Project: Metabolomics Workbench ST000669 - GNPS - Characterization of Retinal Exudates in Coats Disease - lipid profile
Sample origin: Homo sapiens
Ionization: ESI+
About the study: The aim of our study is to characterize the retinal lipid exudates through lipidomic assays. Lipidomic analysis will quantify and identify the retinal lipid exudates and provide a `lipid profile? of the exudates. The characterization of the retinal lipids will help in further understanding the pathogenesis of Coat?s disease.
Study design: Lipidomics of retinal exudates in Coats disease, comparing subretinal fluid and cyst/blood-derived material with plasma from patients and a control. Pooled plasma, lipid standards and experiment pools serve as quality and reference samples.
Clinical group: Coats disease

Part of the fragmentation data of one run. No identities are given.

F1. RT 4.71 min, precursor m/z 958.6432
509.1838 [0.09]
565.2466 [0.11]
621.3069 [1.00]
958.6395 [0.32]

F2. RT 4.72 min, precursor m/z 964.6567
344.3500 [0.03]
621.3052 [0.03]
627.3157 [0.48]
645.3270 [0.22]
964.6471 [1.00]

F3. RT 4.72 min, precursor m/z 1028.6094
509.1842 [0.04]
565.2469 [0.10]
621.3091 [1.00]
638.3353 [0.35]
1028.6112 [0.10]

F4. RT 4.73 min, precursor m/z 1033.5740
413.2646 [0.47]
643.2899 [0.87]
1033.5605 [1.00]

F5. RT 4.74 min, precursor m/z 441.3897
83.0845 [0.07]
153.1613 [0.37]
179.1438 [0.20]
281.2467 [1.00]
299.2593 [0.52]
321.1959 [0.40]
338.3795 [0.41]
441.3893 [0.63]

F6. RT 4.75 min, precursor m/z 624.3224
223.0540 [0.02]
224.0564 [0.02]
225.0585 [0.02]
271.2024 [0.02]
272.2104 [0.02]
279.1163 [0.01]
280.1194 [0.03]
281.1207 [0.02]
335.1737 [0.01]
336.1840 [0.02]
455.1276 [0.03]
456.1310 [0.04]
510.1783 [0.02]
511.1925 [0.10]
512.1937 [0.17]
567.2513 [0.05]
568.2561 [0.14]
624.3171 [1.00]

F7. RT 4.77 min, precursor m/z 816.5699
184.0749 [0.09]
196.1005 [0.01]
227.2002 [0.05]
309.2780 [0.04]
479.2310 [0.02]
565.2444 [0.03]
621.3048 [0.05]
631.5693 [0.02]
643.2755 [0.14]
643.3026 [0.10]
644.2826 [0.03]
682.5562 [0.02]
684.5815 [0.02]
782.5486 [0.02]
799.4307 [0.03]
799.5651 [0.06]
808.0634 [0.10]
816.5726 [1.00]

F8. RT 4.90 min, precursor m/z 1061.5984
441.2969 [0.38]
621.3124 [0.09]
622.3119 [0.11]
638.3349 [0.03]
639.3376 [0.03]
643.2908 [0.70]
1061.5983 [1.00]

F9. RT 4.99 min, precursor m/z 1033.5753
413.2660 [0.45]
643.2885 [0.83]
1033.5624 [1.00]

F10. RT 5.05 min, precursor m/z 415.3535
59.0652 [0.06]
69.0708 [0.04]
85.0645 [0.02]
119.0847 [0.08]
149.1022 [0.03]
151.0753 [0.53]
177.0887 [0.25]
191.1060 [0.25]
205.1242 [0.17]
234.9007 [0.13]
256.9632 [0.17]
305.2498 [0.03]
311.2887 [0.03]
341.2872 [0.14]
341.3162 [0.12]
359.3115 [0.04]
397.2938 [0.06]
415.3558 [1.00]

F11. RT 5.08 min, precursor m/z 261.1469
98.9758 [1.00]
99.9772 [0.53]
116.9845 [0.45]
140.0014 [0.10]
140.0106 [0.13]
158.9926 [0.17]
159.0007 [0.42]
159.0312 [0.63]
160.0402 [0.35]
201.0586 [0.24]
220.0275 [0.08]

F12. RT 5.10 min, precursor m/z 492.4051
102.1276 [1.00]
307.1044 [0.11]
363.1714 [0.15]
419.2205 [0.06]
419.2325 [0.23]
475.2945 [0.22]
492.4031 [0.38]

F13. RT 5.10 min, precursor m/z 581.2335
241.0948 [0.15]
253.0961 [0.04]
255.1119 [0.04]
283.1077 [0.66]
295.1095 [0.14]
297.1270 [0.05]
463.2166 [0.08]
537.2286 [0.04]
537.2510 [0.07]
546.4901 [0.05]
581.2396 [1.00]

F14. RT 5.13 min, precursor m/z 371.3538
59.0627 [1.00]
101.0605 [0.08]
129.0540 [0.19]
147.0679 [0.10]
259.1952 [0.20]
267.0049 [0.27]
311.0432 [0.07]
326.2872 [0.22]
326.3242 [0.15]
354.3431 [0.23]
354.3825 [0.59]
362.2359 [0.16]

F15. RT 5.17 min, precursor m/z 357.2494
104.0978 [0.01]
118.9253 [0.04]
136.9346 [0.02]
162.9453 [0.21]
180.9590 [0.08]
227.1205 [0.03]
236.2364 [0.09]
240.0277 [0.04]
252.1479 [0.02]
255.1170 [0.10]
255.9564 [0.02]
256.9660 [0.01]
264.2643 [0.14]
297.1091 [0.03]
315.1297 [0.05]
338.9687 [0.03]
348.2478 [0.29]
357.2525 [1.00]

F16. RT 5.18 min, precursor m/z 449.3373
59.0624 [1.00]
449.3347 [0.93]

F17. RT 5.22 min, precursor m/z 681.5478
468.4746 [0.02]
474.4628 [0.02]
498.4850 [0.16]
622.4756 [0.31]
681.5497 [1.00]

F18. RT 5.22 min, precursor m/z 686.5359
184.0731 [0.42]
514.4578 [0.23]
638.4500 [0.41]
656.9937 [0.07]
675.5414 [1.00]
686.5312 [0.39]

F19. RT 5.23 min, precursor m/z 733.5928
184.0733 [0.36]
675.5421 [1.00]
733.5903 [0.18]

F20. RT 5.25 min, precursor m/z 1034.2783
616.1746 [0.43]
638.4357 [0.04]
638.4594 [0.06]
643.2928 [0.03]
644.2855 [0.04]
675.5388 [0.05]
676.5570 [0.09]
677.5193 [0.02]
694.4940 [0.03]
695.0294 [0.02]
696.5375 [0.05]
697.5217 [0.40]
698.5165 [0.02]
1034.2937 [1.00]

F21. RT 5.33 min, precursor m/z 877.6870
262.2550 [0.09]
414.2683 [0.09]
429.3739 [0.06]
492.4757 [0.06]
500.4785 [0.06]
503.2894 [0.06]
518.4933 [0.32]
536.5034 [0.07]
600.5051 [0.21]
694.5195 [1.00]
695.0292 [0.09]
697.5208 [0.07]
707.5240 [0.40]
708.0300 [0.72]
713.5024 [0.07]
842.6005 [0.40]
860.6095 [0.59]
877.6989 [0.08]

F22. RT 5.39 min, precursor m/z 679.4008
59.0627 [0.37]
184.0742 [1.00]
185.0764 [0.28]
186.0779 [0.29]
187.0805 [0.06]
617.1767 [0.11]
619.1760 [0.74]
621.3464 [0.23]
661.5595 [0.07]
677.2556 [0.04]

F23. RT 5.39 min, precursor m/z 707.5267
184.0750 [0.05]
474.4631 [0.06]
492.4738 [0.06]
494.4879 [0.08]
500.4910 [0.08]
518.4914 [0.10]
524.5012 [0.55]
648.4931 [1.00]
677.9919 [0.15]
705.2979 [0.05]

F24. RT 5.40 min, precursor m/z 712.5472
59.0621 [0.07]
184.0734 [0.47]
500.4834 [0.04]
518.4956 [0.06]
540.4728 [0.30]
664.4616 [0.48]
683.0169 [0.06]
701.5573 [1.00]

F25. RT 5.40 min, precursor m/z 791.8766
133.0851 [0.04]
309.2793 [0.62]
310.2786 [0.03]
327.1978 [0.04]
338.2810 [0.08]
340.2966 [0.04]
551.3182 [0.04]
602.5031 [0.05]
606.5454 [0.04]
639.3602 [0.04]
704.5693 [0.04]
731.5256 [0.09]
732.0162 [0.06]
739.5341 [0.03]
774.5638 [0.03]
786.1715 [0.05]
786.2009 [0.10]
791.8828 [1.00]

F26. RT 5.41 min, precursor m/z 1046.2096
184.0697 [0.01]
307.2550 [0.01]
307.2660 [0.07]
308.2759 [0.01]
309.2844 [0.06]
310.2861 [0.04]
616.1766 [0.06]
664.4577 [0.01]
675.5341 [0.02]
697.5067 [0.01]
708.0248 [0.02]
708.5234 [0.03]
709.0382 [0.02]
720.5298 [0.01]
864.5234 [0.01]
1037.6284 [0.02]
1037.6903 [0.07]
1046.2216 [1.00]

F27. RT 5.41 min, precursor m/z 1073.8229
540.4809 [0.13]
643.3079 [0.08]
664.4622 [0.18]
707.5681 [0.24]
723.5397 [1.00]
724.5302 [0.05]
1073.8116 [0.85]

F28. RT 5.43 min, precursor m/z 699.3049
184.0734 [0.44]
514.4595 [0.11]
515.4481 [0.13]
515.4664 [0.09]
516.4695 [0.42]
522.1462 [0.12]
540.4705 [0.09]
595.1506 [0.07]
595.1804 [0.19]
638.4601 [0.13]
639.1650 [1.00]
639.4512 [0.13]
640.4594 [0.92]
657.1672 [0.38]
664.4590 [0.09]
675.5290 [0.09]
675.5486 [0.16]
697.5186 [0.23]

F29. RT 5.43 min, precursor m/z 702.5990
124.9999 [0.05]
184.0733 [1.00]
185.0767 [0.32]
684.5497 [0.06]

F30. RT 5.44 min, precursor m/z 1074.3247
540.4719 [0.07]
664.4665 [0.19]
665.4584 [0.09]
707.5738 [0.05]
723.5413 [1.00]
724.5427 [0.49]
1074.3235 [0.86]
